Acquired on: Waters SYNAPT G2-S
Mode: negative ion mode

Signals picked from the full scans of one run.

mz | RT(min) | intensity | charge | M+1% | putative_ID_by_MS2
622.320 | 6.73 | 1.4e5 | - | - |
305.159 | 6.73 | 1.3e5 | - | - |
329.159 | 6.73 | 6.8e4 | 1 | 15 |
415.213 | 6.73 | 2.6e4 | - | - |
441.174 | 6.73 | 1.1e4 | - | - |
300.126 | 6.73 | 1.0e4 | - | - |
391.195 | 6.73 | 7.5e3 | 1 | 23 |
281.141 | 6.73 | 7.0e3 | - | - |
413.180 | 6.73 | 4.9e3 | 1 | 29 |
459.220 | 6.73 | 4.5e3 | 1 | 31 |
487.252 | 6.73 | 4.3e3 | - | - |
507.220 | 6.73 | 3.9e3 | - | - |
581.292 | 6.73 | 3.5e3 | - | - |
225.112 | 6.73 | 3.1e3 | - | - |
387.201 | 6.73 | 3.1e3 | - | - |
461.183 | 6.73 | 1.8e3 | - | - |
526.245 | 6.79 | 3.7e4 | 1 | 35 |
435.221 | 6.79 | 1.9e4 | - | - |
583.309 | 6.79 | 1.2e4 | - | - |
387.164 | 6.79 | 4.1e3 | - | - |
269.138 | 6.79 | 3.6e3 | - | - |
405.210 | 6.79 | 3.0e3 | - | - |
349.200 | 6.79 | 2.7e3 | - | - |
391.231 | 6.79 | 2.4e3 | - | - |
346.167 | 6.79 | 2.1e3 | - | - |
565.298 | 6.87 | 2.2e4 | 1 | 34 |
427.195 | 6.87 | 1.2e4 | 1 | 22 |
227.128 | 6.87 | 9.2e3 | - | - |
407.278 | 6.87 | 6.9e3 | - | - |
481.205 | 6.87 | 6.7e3 | - | - |
462.283 | 6.87 | 5.8e3 | - | - |
169.123 | 6.87 | 5.0e3 | - | - |
587.280 | 6.87 | 4.7e3 | - | - |
419.190 | 6.87 | 4.1e3 | - | - |
532.310 | 6.87 | 3.9e3 | - | - |
625.355 | 6.87 | 3.4e3 | 1 | 36 |
331.175 | 6.93 | 6.7e5 | - | - | C16H27O7-
567.314 | 6.93 | 5.5e4 | - | - |
446.289 | 6.93 | 4.8e4 | 1 | 28 |
663.354 | 6.93 | 1.8e4 | - | - |
